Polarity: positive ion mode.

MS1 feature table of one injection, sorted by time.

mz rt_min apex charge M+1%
577.555 15.35 3.8e1 - -
572.502 15.35 3.5e1 - -
676.663 15.35 3.5e1 - -
466.406 15.35 2.5e1 - -
158.964 15.35 2.3e1 - -
687.667 15.35 2.1e1 - -
514.517 15.35 2.1e1 - -
701.672 15.35 1.6e1 - -
571.496 15.35 1.3e1 - -
635.622 15.36 3.5e1 - -
509.483 15.36 3.0e1 - -
642.580 15.36 2.9e1 - -
454.437 15.36 1.8e1 - -
506.471 15.37 4.1e1 - -
607.587 15.37 3.4e1 - -
525.517 15.37 3.3e1 - -
101.962 15.37 2.1e1 - -
500.512 15.37 2.0e1 - -
693.684 15.37 1.8e1 - -
223.986 15.37 5.4e1 - -
544.476 15.37 3.4e1 - -
689.651 15.37 2.0e1 - -
103.953 15.37 2.0e1 - -
712.644 15.37 1.9e1 - -
338.344 15.37 1.5e1 - -
520.478 15.38 6.1e1 - -
546.491 15.39 4.5e1 - -
572.511 15.39 4.3e1 - -
630.588 15.39 4.3e1 1 57
484.485 15.39 3.9e1 - -
549.519 15.39 3.5e1 - -
453.774 15.39 3.1e1 - -
490.429 15.39 2.1e1 - -
338.335 15.39 1.6e1 - -
742.713 15.39 1.1e1 - -
508.476 15.40 6.6e1 - -
560.514 15.40 6.1e1 - -
494.464 15.40 5.1e1 - -
565.537 15.40 4.7e1 - -
561.509 15.40 3.4e1 - -
656.592 15.40 3.2e1 - -
468.448 15.40 2.7e1 - -
670.621 15.40 2.6e1 - -
186.150 15.40 1.3e1 - -
646.622 15.41 5.4e1 - -
595.591 15.41 4.9e1 - -
623.609 15.41 3.9e1 - -
663.661 15.41 2.6e1 - -
668.606 15.41 1.9e1 - -
110.017 15.41 1.9e1 - -
494.802 15.41 1.7e1 - -
487.368 15.41 1.6e1 - -
575.525 15.42 4.4e1 - -
567.569 15.42 4.3e1 - -
586.529 15.42 3.8e1 - -
513.521 15.42 2.7e1 - -
500.509 15.42 2.3e1 - -
661.638 15.42 1.8e1 - -
502.389 15.42 1.6e1 - -
464.414 15.42 1.4e1 - -
147.950 15.42 9.1e0 - -
440.410 15.42 9.1e0 - -
601.550 15.42 3.2e1 - -
470.463 15.42 3.0e1 - -
544.488 15.42 2.9e1 - -
694.711 15.42 1.7e1 - -
630.583 15.43 5.2e1 - -
537.507 15.43 4.1e1 - -
468.458 15.43 3.0e1 - -
156.986 15.43 1.3e1 - -
496.486 15.44 6.4e1 - -
482.465 15.44 4.9e1 - -
480.451 15.44 3.4e1 - -
442.447 15.44 1.7e1 - -
650.651 15.45 6.0e1 - -
532.475 15.45 4.4e1 - -
146.979 15.45 3.4e1 - -
654.607 15.45 3.1e1 - -
704.687 15.45 3.1e1 - -
117.961 15.45 2.5e1 - -
712.659 15.45 1.8e1 - -
545.491 15.45 1.8e1 - -
185.989 15.45 1.0e1 - -
508.486 15.46 6.6e1 - -
616.575 15.46 5.3e1 - -
658.619 15.46 3.3e1 - -
511.504 15.46 2.9e1 - -
438.392 15.46 1.7e1 - -
726.677 15.46 1.7e1 - -
588.543 15.47 6.5e1 - -
484.475 15.47 5.1e1 - -
706.688 15.47 3.1e1 - -
514.522 15.47 2.4e1 - -
158.964 15.47 2.4e1 - -
241.878 15.47 1.0e1 - -
520.484 15.47 5.8e1 - -
383.271 15.47 4.4e1 - -
518.459 15.47 3.9e1 - -
701.683 15.47 1.3e1 - -
539.523 15.48 5.0e1 - -
243.886 15.48 4.1e1 - -
690.662 15.48 3.1e1 - -
665.668 15.48 3.0e1 - -
504.442 15.48 2.9e1 - -
499.496 15.48 2.5e1 - -
577.532 15.49 4.7e1 - -
674.657 15.49 3.6e1 - -
617.570 15.49 3.3e1 - -
804.528 15.49 3.1e1 - -
583.587 15.49 2.8e1 - -
561.520 15.49 2.7e1 - -
640.556 15.49 2.0e1 - -
699.657 15.49 1.9e1 - -
717.698 15.49 1.3e1 - -
560.506 15.50 6.5e1 - -
532.483 15.50 4.7e1 - -
642.587 15.50 4.3e1 - -
605.578 15.50 4.0e1 - -
603.554 15.50 3.9e1 - -
579.566 15.50 3.8e1 - -
700.654 15.50 3.1e1 - -
597.611 15.50 2.7e1 - -
103.957 15.50 2.4e1 - -
585.501 15.50 1.9e1 - -
167.988 15.50 1.1e1 - -
664.656 15.51 5.9e1 - -
506.466 15.51 4.5e1 - -
523.503 15.51 3.9e1 - -
714.682 15.51 2.0e1 - -
603.563 15.52 3.9e1 - -
595.582 15.52 3.8e1 - -
805.550 15.52 2.3e1 - -
563.528 15.53 5.2e1 - -
483.468 15.53 2.4e1 - -
631.585 15.53 2.4e1 - -
673.639 15.53 2.0e1 - -
162.905 15.53 1.1e1 - -
585.614 15.53 9.1e0 - -
577.547 15.53 5.8e1 - -
593.579 15.53 5.4e1 - -
607.589 15.53 5.3e1 - -
581.576 15.53 4.1e1 - -
684.631 15.53 3.4e1 - -
656.599 15.53 3.4e1 - -
544.495 15.53 3.2e1 - -
492.442 15.53 3.0e1 - -
165.988 15.53 2.9e1 - -
146.982 15.53 2.9e1 - -
704.682 15.53 2.8e1 - -
650.652 15.54 6.2e1 - -
525.509 15.54 3.9e1 - -
639.648 15.54 2.2e1 - -
486.502 15.54 1.9e1 - -
453.776 15.54 1.8e1 - -
641.568 15.54 1.2e1 - -
124.965 15.54 1.2e1 - -
616.567 15.55 6.1e1 - -
565.541 15.55 5.7e1 - -
546.501 15.55 5.1e1 - -
498.499 15.55 4.9e1 - -
567.558 15.55 4.9e1 - -
569.578 15.55 3.3e1 - -
509.483 15.55 3.2e1 - -
661.646 15.55 2.9e1 - -
706.697 15.55 2.3e1 - -
338.342 15.55 2.1e1 - -
687.659 15.55 1.6e1 - -
505.431 15.55 1.4e1 - -
746.754 15.55 1.1e1 - -
574.526 15.56 6.6e1 - -
636.635 15.56 6.6e1 - -
572.516 15.56 4.4e1 - -
674.656 15.56 4.2e1 - -
183.965 15.56 1.6e1 - -
579.554 15.57 5.4e1 - -
558.499 15.57 4.0e1 - -
633.610 15.57 3.2e1 - -
629.587 15.57 2.9e1 - -
728.688 15.57 2.6e1 - -
471.336 15.57 2.0e1 - -
252.871 15.57 9.1e0 - -
638.654 15.58 5.3e1 - -
644.599 15.58 5.2e1 - -
617.581 15.58 3.1e1 - -
142.991 15.58 2.8e1 - -
587.525 15.58 2.8e1 - -
610.623 15.58 5.8e1 - -
614.546 15.58 5.3e1 - -
593.569 15.58 4.9e1 - -
623.623 15.58 4.4e1 - -
243.881 15.58 3.7e1 - -
583.605 15.58 3.1e1 - -
125.971 15.58 9.1e0 - -
619.592 15.59 3.2e1 - -
101.008 15.59 2.9e1 - -
110.016 15.59 2.1e1 - -
648.642 15.60 6.1e1 - -
596.602 15.60 5.2e1 - -
639.641 15.60 3.4e1 - -
504.460 15.60 3.1e1 - -
